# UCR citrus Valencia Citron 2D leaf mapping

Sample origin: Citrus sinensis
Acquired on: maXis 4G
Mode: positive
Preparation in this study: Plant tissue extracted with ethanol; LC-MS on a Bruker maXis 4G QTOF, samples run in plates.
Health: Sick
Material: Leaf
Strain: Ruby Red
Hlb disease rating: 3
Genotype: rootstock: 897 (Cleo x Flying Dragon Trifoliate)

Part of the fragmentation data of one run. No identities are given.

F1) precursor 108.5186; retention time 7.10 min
moz 86.0074 height 53 / moz 87.0033 height 47 / moz 90.9473 height 45 / moz 96.0108 height 100

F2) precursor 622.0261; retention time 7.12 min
moz 185.9449 height 5 / moz 202.9953 height 3 / moz 203.9574 height 3 / moz 225.9346 height 4
moz 232.9276 height 3 / moz 270.9229 height 4 / moz 283.0185 height 3 / moz 288.9908 height 3
moz 292.9430 height 3 / moz 309.9421 height 3 / moz 312.9428 height 3 / moz 331.9467 height 3
moz 338.8162 height 4 / moz 349.9565 height 4 / moz 351.9536 height 5 / moz 371.1591 height 3
moz 371.9729 height 6 / moz 413.9714 height 5 / moz 420.9292 height 3 / moz 467.1477 height 4
moz 540.0042 height 10 / moz 550.7754 height 3 / moz 554.9727 height 5 / moz 555.1520 height 5
moz 577.4683 height 4 / moz 620.0555 height 4 / moz 620.3524 height 4 / moz 622.0255 height 100

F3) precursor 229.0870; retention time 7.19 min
moz 85.0662 height 6 / moz 139.9839 height 6 / moz 142.9641 height 7 / moz 143.0869 height 11
moz 173.0991 height 6 / moz 181.9483 height 17 / moz 186.9569 height 5 / moz 187.0190 height 7
moz 192.9800 height 11 / moz 200.9720 height 7 / moz 201.0944 height 9 / moz 204.9676 height 7
moz 213.0538 height 7 / moz 214.0629 height 8 / moz 229.0843 height 100

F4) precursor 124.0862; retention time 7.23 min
moz 84.9600 height 14 / moz 113.9662 height 14 / moz 124.0858 height 100

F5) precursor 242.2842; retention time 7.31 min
moz 239.8466 height 10 / moz 242.2835 height 100

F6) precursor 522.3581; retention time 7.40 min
moz 184.0744 height 100 / moz 185.0694 height 8 / moz 223.1331 height 7 / moz 226.9323 height 11
moz 242.1225 height 7 / moz 254.8807 height 7 / moz 308.0076 height 6 / moz 309.6620 height 6
moz 327.9732 height 8 / moz 356.0916 height 7 / moz 359.1679 height 8 / moz 365.1635 height 6
moz 412.1312 height 7 / moz 419.0220 height 8 / moz 442.4885 height 7 / moz 447.1725 height 7
moz 454.9297 height 7 / moz 479.2338 height 7 / moz 480.9016 height 7 / moz 482.1722 height 7
moz 498.4977 height 14 / moz 505.6833 height 6 / moz 507.1012 height 6 / moz 507.5179 height 11
moz 508.5008 height 7 / moz 509.9920 height 6 / moz 518.9034 height 6 / moz 522.3555 height 61

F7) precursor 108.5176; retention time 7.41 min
moz 87.0088 height 24 / moz 95.0128 height 12 / moz 96.0092 height 100 / moz 98.0124 height 18
moz 99.9465 height 14

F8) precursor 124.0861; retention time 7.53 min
moz 100.9426 height 11 / moz 105.9579 height 8 / moz 113.9627 height 14 / moz 116.9632 height 11
moz 124.0876 height 100

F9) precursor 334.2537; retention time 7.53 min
moz 97.0976 height 9 / moz 111.0419 height 6 / moz 135.1133 height 9 / moz 149.0205 height 6
moz 149.0600 height 100 / moz 150.0477 height 13 / moz 179.1817 height 11 / moz 198.9500 height 9
moz 221.8591 height 6 / moz 222.9444 height 5 / moz 231.1083 height 9 / moz 245.2186 height 11
moz 273.0626 height 8 / moz 278.0050 height 5 / moz 278.2145 height 5 / moz 280.2358 height 6
moz 280.2647 height 26 / moz 281.2754 height 7 / moz 296.9643 height 5 / moz 303.0682 height 10
moz 308.8628 height 6 / moz 311.0620 height 7 / moz 324.1660 height 11 / moz 332.2094 height 9
moz 332.3144 height 8

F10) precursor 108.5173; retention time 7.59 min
moz 80.0405 height 34 / moz 86.0061 height 25 / moz 87.0025 height 100 / moz 95.0287 height 30
moz 96.0086 height 50 / moz 103.9448 height 40 / moz 103.9707 height 19 / moz 105.0133 height 27

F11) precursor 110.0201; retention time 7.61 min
moz 87.0039 height 76 / moz 95.0102 height 14 / moz 95.9738 height 6 / moz 96.0101 height 100
moz 97.9207 height 5 / moz 98.0103 height 21 / moz 99.0138 height 24 / moz 99.0554 height 7
moz 100.0098 height 4 / moz 105.0113 height 10 / moz 106.0124 height 26 / moz 107.0192 height 11

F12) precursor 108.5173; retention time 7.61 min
moz 87.0029 height 22 / moz 89.5065 height 6 / moz 96.0096 height 33 / moz 97.0176 height 9
moz 97.5146 height 18 / moz 98.5115 height 100 / moz 98.7092 height 4 / moz 98.7708 height 6
moz 104.5193 height 9 / moz 105.5392 height 7

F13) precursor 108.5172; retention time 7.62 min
moz 87.0036 height 100 / moz 95.0114 height 71 / moz 95.0321 height 26 / moz 96.0094 height 56
moz 97.0102 height 27

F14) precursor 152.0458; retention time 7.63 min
moz 97.9933 height 6 / moz 107.0481 height 7 / moz 110.0061 height 7 / moz 125.9693 height 5
moz 128.0133 height 12 / moz 152.0470 height 100

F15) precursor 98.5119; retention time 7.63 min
moz 78.0023 height 14 / moz 87.0045 height 100 / moz 88.0015 height 14 / moz 98.5132 height 26

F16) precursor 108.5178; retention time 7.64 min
moz 86.0045 height 30 / moz 96.0084 height 100 / moz 98.0154 height 62 / moz 104.0173 height 24

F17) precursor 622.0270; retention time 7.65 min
moz 125.9892 height 3 / moz 165.9364 height 3 / moz 167.9985 height 4 / moz 248.9734 height 6
moz 250.9154 height 3 / moz 259.0844 height 5 / moz 261.9490 height 3 / moz 288.9344 height 7
moz 322.2655 height 3 / moz 331.9485 height 8 / moz 336.9846 height 3 / moz 337.0989 height 4
moz 338.1015 height 4 / moz 413.9744 height 8 / moz 434.8189 height 4 / moz 475.9937 height 5
moz 477.9948 height 5 / moz 511.0015 height 3 / moz 524.1310 height 4 / moz 539.8861 height 4
moz 540.0005 height 12 / moz 558.0150 height 5 / moz 588.2178 height 4 / moz 618.0560 height 4
moz 618.3619 height 4 / moz 619.0927 height 4 / moz 619.3723 height 4 / moz 622.0267 height 100

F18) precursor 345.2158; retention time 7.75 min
moz 120.9644 height 28 / moz 121.0982 height 6 / moz 138.9781 height 14 / moz 160.0975 height 5
moz 163.0755 height 6 / moz 188.0134 height 9 / moz 200.9505 height 10 / moz 218.9156 height 8
moz 233.0896 height 72 / moz 237.0033 height 8 / moz 251.0981 height 9 / moz 252.0464 height 7
moz 252.9045 height 6 / moz 256.0402 height 6 / moz 267.2235 height 8 / moz 274.9221 height 9
moz 278.8942 height 9 / moz 288.9175 height 11 / moz 303.8494 height 15 / moz 343.2680 height 5
moz 343.3318 height 7 / moz 345.2184 height 100

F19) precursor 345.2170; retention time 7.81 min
moz 120.9657 height 31 / moz 122.9680 height 4 / moz 138.9762 height 4 / moz 163.0737 height 11
moz 191.9336 height 5 / moz 212.9362 height 2 / moz 224.9358 height 4 / moz 232.9478 height 3
moz 233.0941 height 29 / moz 234.0913 height 2 / moz 234.9070 height 3 / moz 237.9682 height 3
moz 251.1028 height 14 / moz 280.9476 height 5 / moz 294.9100 height 4 / moz 302.0155 height 4
moz 302.9762 height 3 / moz 323.9715 height 3 / moz 325.1529 height 2 / moz 338.3811 height 3
moz 343.2524 height 5 / moz 343.2844 height 6 / moz 345.2182 height 100

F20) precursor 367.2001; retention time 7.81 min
moz 95.0849 height 6 / moz 98.9849 height 26 / moz 124.9596 height 9 / moz 132.9251 height 6
moz 142.9428 height 6 / moz 160.0735 height 6 / moz 173.1335 height 6 / moz 188.9205 height 6
moz 210.1365 height 7 / moz 212.1088 height 6 / moz 214.9132 height 7 / moz 255.0478 height 5
moz 255.0777 height 16 / moz 256.0777 height 4 / moz 258.8192 height 4 / moz 276.1633 height 7
moz 317.9268 height 3 / moz 348.8775 height 3 / moz 365.1053 height 13 / moz 365.1392 height 17
moz 365.2531 height 7 / moz 367.1987 height 100

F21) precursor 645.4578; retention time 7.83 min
moz 98.9831 height 100 / moz 99.9851 height 8 / moz 113.1337 height 57 / moz 116.9947 height 9
moz 154.9434 height 8 / moz 169.0884 height 9 / moz 177.0877 height 14 / moz 211.1109 height 33
moz 222.9063 height 12 / moz 226.9581 height 10 / moz 288.9202 height 8 / moz 316.8373 height 11
moz 320.2535 height 8 / moz 323.2478 height 12 / moz 327.1494 height 12 / moz 330.9128 height 9
moz 348.0101 height 11 / moz 372.9223 height 9 / moz 385.2079 height 8 / moz 418.7631 height 8
moz 483.6748 height 8 / moz 497.9211 height 9 / moz 508.1470 height 9 / moz 538.1860 height 8
moz 559.1813 height 8 / moz 585.6056 height 12 / moz 587.1708 height 12 / moz 643.0582 height 8

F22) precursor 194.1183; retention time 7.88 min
moz 116.9672 height 7 / moz 135.0399 height 14 / moz 161.0324 height 7 / moz 169.9565 height 7
moz 170.0439 height 11 / moz 175.0855 height 9 / moz 194.1160 height 100

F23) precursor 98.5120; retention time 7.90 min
moz 87.0051 height 100

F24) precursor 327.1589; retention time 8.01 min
moz 95.0833 height 5 / moz 143.9856 height 5 / moz 168.0556 height 5 / moz 169.7899 height 6
moz 175.0367 height 5 / moz 183.0622 height 5 / moz 183.0834 height 5 / moz 207.1280 height 7
moz 212.1701 height 6 / moz 222.9318 height 7 / moz 231.9203 height 7 / moz 239.0725 height 22
moz 240.0734 height 6 / moz 241.0550 height 7 / moz 241.0864 height 4 / moz 243.1003 height 9
moz 255.0602 height 11 / moz 259.1031 height 9 / moz 271.0927 height 8 / moz 278.8969 height 6
moz 281.1091 height 7 / moz 282.8803 height 5 / moz 285.1093 height 13 / moz 286.3122 height 5
moz 291.8763 height 6 / moz 297.1101 height 8 / moz 310.2712 height 4 / moz 327.1614 height 100

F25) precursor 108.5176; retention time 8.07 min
moz 77.9977 height 11 / moz 86.0064 height 8 / moz 87.0038 height 100 / moz 95.0143 height 12
moz 96.0101 height 56 / moz 99.0136 height 10 / moz 105.0177 height 12

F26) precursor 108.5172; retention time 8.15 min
moz 77.9901 height 7 / moz 79.8719 height 17 / moz 81.0625 height 8 / moz 81.1109 height 12
moz 87.0031 height 64 / moz 91.0606 height 7 / moz 95.0077 height 17 / moz 95.0331 height 14
moz 96.0108 height 100

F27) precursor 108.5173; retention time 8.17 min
moz 87.0023 height 64 / moz 95.0108 height 36 / moz 96.0116 height 100 / moz 97.9973 height 35
moz 99.1260 height 24 / moz 101.9947 height 28

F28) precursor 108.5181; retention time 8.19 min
moz 87.0042 height 100 / moz 96.0112 height 80 / moz 98.0144 height 57 / moz 105.0147 height 54

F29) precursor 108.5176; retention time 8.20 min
moz 82.9979 height 27 / moz 87.0079 height 34 / moz 94.9835 height 29 / moz 95.0321 height 27
moz 96.0117 height 100 / moz 98.0137 height 26 / moz 99.0137 height 27

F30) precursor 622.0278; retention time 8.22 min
moz 187.9745 height 4 / moz 190.9425 height 4 / moz 191.9581 height 4 / moz 229.9972 height 6
moz 243.9428 height 7 / moz 246.9161 height 6 / moz 259.0844 height 4 / moz 308.9384 height 4
moz 313.9955 height 6 / moz 321.0306 height 4 / moz 321.1551 height 18 / moz 325.2137 height 4
moz 329.9563 height 4 / moz 331.9607 height 4 / moz 337.0967 height 4 / moz 349.0632 height 4
moz 349.9637 height 4 / moz 356.8859 height 4 / moz 394.1665 height 5 / moz 413.9700 height 9
moz 415.9791 height 7 / moz 455.9867 height 4 / moz 540.2578 height 4 / moz 558.0122 height 4
moz 583.5297 height 4 / moz 619.3822 height 6 / moz 619.5168 height 4 / moz 622.0269 height 100

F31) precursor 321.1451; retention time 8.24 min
moz 98.9840 height 8 / moz 116.9993 height 6 / moz 163.1146 height 3 / moz 185.0192 height 3
moz 190.8682 height 4 / moz 193.0274 height 4 / moz 202.0376 height 4 / moz 207.0277 height 3
moz 214.9921 height 4 / moz 241.8808 height 4 / moz 254.9893 height 5 / moz 255.9852 height 3
moz 261.1082 height 4 / moz 262.1176 height 7 / moz 262.8864 height 3 / moz 300.8740 height 6
moz 303.2687 height 6 / moz 303.9040 height 6 / moz 321.1437 height 100

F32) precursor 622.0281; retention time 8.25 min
moz 321.1459 height 100 / moz 322.1488 height 19 / moz 622.0296 height 16

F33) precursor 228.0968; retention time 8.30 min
moz 81.0739 height 64 / moz 90.9781 height 25 / moz 105.0299 height 40 / moz 109.1001 height 47
moz 114.9718 height 45 / moz 117.9340 height 38 / moz 119.0062 height 58 / moz 123.0585 height 62
moz 128.9493 height 40 / moz 131.0499 height 55 / moz 136.9559 height 51 / moz 139.9887 height 44
moz 145.0623 height 47 / moz 146.0250 height 53 / moz 152.0623 height 60 / moz 160.0385 height 67
moz 175.0400 height 40 / moz 181.9451 height 38 / moz 186.9566 height 100 / moz 186.9792 height 82
moz 187.0733 height 60 / moz 189.9891 height 38 / moz 193.0755 height 35 / moz 204.9691 height 33
moz 213.0543 height 65 / moz 218.9872 height 44

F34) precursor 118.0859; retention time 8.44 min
moz 85.9442 height 4 / moz 118.0876 height 100

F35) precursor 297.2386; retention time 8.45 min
moz 97.0642 height 8 / moz 155.0703 height 6 / moz 163.0377 height 10 / moz 164.0430 height 15
moz 185.0572 height 5 / moz 205.9113 height 5 / moz 210.9205 height 9 / moz 228.9084 height 6
moz 237.0972 height 6 / moz 246.1100 height 6 / moz 247.0844 height 6 / moz 250.9408 height 11
moz 254.2425 height 8 / moz 255.1049 height 8 / moz 255.2566 height 7 / moz 257.2517 height 10
moz 266.9474 height 11 / moz 267.0411 height 5 / moz 273.9586 height 13 / moz 282.2924 height 11
moz 286.0553 height 10 / moz 297.2397 height 100

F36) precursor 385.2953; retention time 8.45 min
moz 80.9474 height 6 / moz 132.9871 height 3 / moz 145.0020 height 6 / moz 145.1028 height 4
moz 189.1263 height 3 / moz 227.8464 height 4 / moz 236.9689 height 4 / moz 253.8996 height 6
moz 301.0686 height 3 / moz 311.8451 height 3 / moz 326.9544 height 6 / moz 332.2080 height 6
moz 334.8642 height 2 / moz 346.9878 height 5 / moz 366.0197 height 8 / moz 379.0663 height 3
moz 385.2941 height 100

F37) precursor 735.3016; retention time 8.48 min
moz 241.0687 height 20 / moz 261.0064 height 15 / moz 305.0735 height 12 / moz 343.0777 height 17
moz 356.0500 height 12 / moz 370.1135 height 23 / moz 389.0860 height 18 / moz 390.0669 height 14
moz 401.1251 height 100 / moz 402.1233 height 26 / moz 404.1107 height 26 / moz 419.0875 height 37
moz 419.1311 height 61 / moz 419.1773 height 13 / moz 420.0690 height 14 / moz 420.1394 height 33
moz 435.2110 height 12 / moz 449.2355 height 18 / moz 496.3041 height 12 / moz 560.3968 height 17
moz 581.0199 height 13 / moz 590.7773 height 15 / moz 607.9411 height 12 / moz 634.7514 height 12
moz 669.2819 height 12 / moz 671.2784 height 12 / moz 687.0047 height 17 / moz 717.2756 height 12

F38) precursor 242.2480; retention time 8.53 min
moz 88.0778 height 9 / moz 103.0981 height 3 / moz 125.9871 height 6 / moz 130.1200 height 7
moz 131.0695 height 6 / moz 139.1137 height 4 / moz 151.9656 height 9 / moz 158.1557 height 7
moz 177.9773 height 4 / moz 195.9680 height 6 / moz 218.9019 height 8 / moz 230.8818 height 5
moz 236.9662 height 6 / moz 239.9266 height 11 / moz 242.2468 height 100

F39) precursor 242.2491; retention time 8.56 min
moz 88.0755 height 9 / moz 107.9643 height 5 / moz 200.0030 height 5 / moz 200.2017 height 6
moz 207.9741 height 9 / moz 214.0974 height 5 / moz 242.2483 height 100

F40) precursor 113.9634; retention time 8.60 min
moz 90.9463 height 18 / moz 99.0065 height 13 / moz 113.9619 height 100

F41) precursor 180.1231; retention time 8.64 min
moz 112.9684 height 39 / moz 138.0967 height 59 / moz 141.0215 height 51 / moz 142.9458 height 37
moz 157.9749 height 41 / moz 165.0202 height 53 / moz 169.1206 height 100 / moz 174.9878 height 73
moz 178.1131 height 64

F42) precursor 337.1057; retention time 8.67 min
moz 81.0710 height 9 / moz 82.0700 height 5 / moz 119.0462 height 4 / moz 135.1110 height 4
moz 147.0432 height 6 / moz 159.0453 height 5 / moz 203.0341 height 100 / moz 204.0372 height 25
moz 235.1065 height 5 / moz 280.2597 height 4 / moz 296.3604 height 5 / moz 302.2403 height 4
moz 335.2640 height 5 / moz 337.1023 height 71

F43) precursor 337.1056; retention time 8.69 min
moz 80.0576 height 6 / moz 117.9567 height 5 / moz 147.0481 height 16 / moz 149.0852 height 6
moz 175.0190 height 3 / moz 203.0338 height 43 / moz 204.0419 height 5 / moz 214.8733 height 5
moz 237.8856 height 4 / moz 244.9049 height 4 / moz 257.8796 height 5 / moz 268.1935 height 5
moz 280.2657 height 3 / moz 293.1386 height 5 / moz 296.7077 height 4 / moz 296.9297 height 3
moz 299.2437 height 5 / moz 307.8476 height 2 / moz 333.4063 height 2 / moz 334.9099 height 2
moz 335.0048 height 5 / moz 337.1041 height 100

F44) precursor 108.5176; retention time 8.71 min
moz 90.9502 height 18 / moz 95.0100 height 10 / moz 95.0266 height 18 / moz 96.0107 height 100
moz 97.0263 height 13 / moz 99.0018 height 25

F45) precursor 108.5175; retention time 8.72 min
moz 87.0027 height 100 / moz 95.0034 height 17 / moz 96.0092 height 76 / moz 97.0112 height 33
moz 98.0141 height 92

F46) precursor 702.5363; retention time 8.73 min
moz 89.0611 height 25 / moz 131.0695 height 10 / moz 133.0871 height 16 / moz 171.9990 height 12
moz 175.0957 height 8 / moz 177.0898 height 9 / moz 177.1074 height 7 / moz 229.0745 height 7
moz 234.8476 height 11 / moz 261.0487 height 8 / moz 263.1486 height 7 / moz 323.8161 height 13
moz 333.2374 height 12 / moz 390.9100 height 10 / moz 410.8672 height 10 / moz 471.8364 height 8
moz 503.3233 height 9 / moz 549.2335 height 7 / moz 568.9250 height 8 / moz 575.5012 height 25
moz 576.5113 height 10 / moz 608.2756 height 11 / moz 612.8271 height 7 / moz 633.0352 height 7
moz 659.9313 height 9 / moz 699.4324 height 7 / moz 700.4275 height 8 / moz 702.5342 height 100

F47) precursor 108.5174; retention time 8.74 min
moz 77.0018 height 23 / moz 86.0072 height 23 / moz 87.0050 height 100 / moz 88.0244 height 28
moz 96.0102 height 82 / moz 98.0124 height 41

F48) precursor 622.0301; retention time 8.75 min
moz 80.0859 height 5 / moz 127.1456 height 4 / moz 139.1055 height 4 / moz 163.0763 height 4
moz 168.0065 height 4 / moz 223.9370 height 4 / moz 227.9625 height 5 / moz 229.1395 height 4
moz 248.9811 height 4 / moz 267.9081 height 5 / moz 271.9117 height 5 / moz 274.9276 height 4
moz 309.9557 height 5 / moz 354.9364 height 4 / moz 367.2536 height 4 / moz 374.9746 height 4
moz 381.2358 height 4 / moz 393.9685 height 5 / moz 475.9898 height 5 / moz 477.9865 height 4
moz 540.0089 height 11 / moz 557.9975 height 7 / moz 568.8087 height 5 / moz 584.8739 height 5
moz 619.4384 height 31 / moz 620.3975 height 9 / moz 620.4390 height 4 / moz 622.0283 height 100

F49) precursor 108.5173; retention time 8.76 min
moz 85.9962 height 40 / moz 87.0025 height 54 / moz 96.0061 height 76 / moz 97.0076 height 40
moz 98.0128 height 100

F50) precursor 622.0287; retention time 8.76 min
moz 168.1382 height 4 / moz 212.9160 height 6 / moz 214.1697 height 5 / moz 227.9263 height 3
moz 229.1350 height 5 / moz 239.0321 height 5 / moz 253.0993 height 3 / moz 269.9359 height 7
moz 285.9492 height 4 / moz 290.9278 height 11 / moz 302.2454 height 6 / moz 309.9573 height 4
moz 338.1020 height 4 / moz 353.0007 height 3 / moz 365.1339 height 4 / moz 393.9681 height 3
moz 414.9572 height 4 / moz 433.9785 height 5 / moz 455.8417 height 4 / moz 459.7216 height 4
moz 477.9894 height 6 / moz 506.1515 height 5 / moz 539.9575 height 4 / moz 540.0035 height 10
moz 583.2432 height 5 / moz 619.4429 height 80 / moz 620.4527 height 27 / moz 622.0317 height 100

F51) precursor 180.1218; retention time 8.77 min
moz 92.0577 height 48 / moz 110.0338 height 46 / moz 135.0480 height 37 / moz 150.9817 height 50
moz 151.9808 height 31 / moz 155.9341 height 33 / moz 157.9747 height 27 / moz 164.0808 height 60
moz 165.1251 height 33 / moz 169.1153 height 100 / moz 178.0271 height 44 / moz 178.1221 height 48
moz 180.1219 height 75
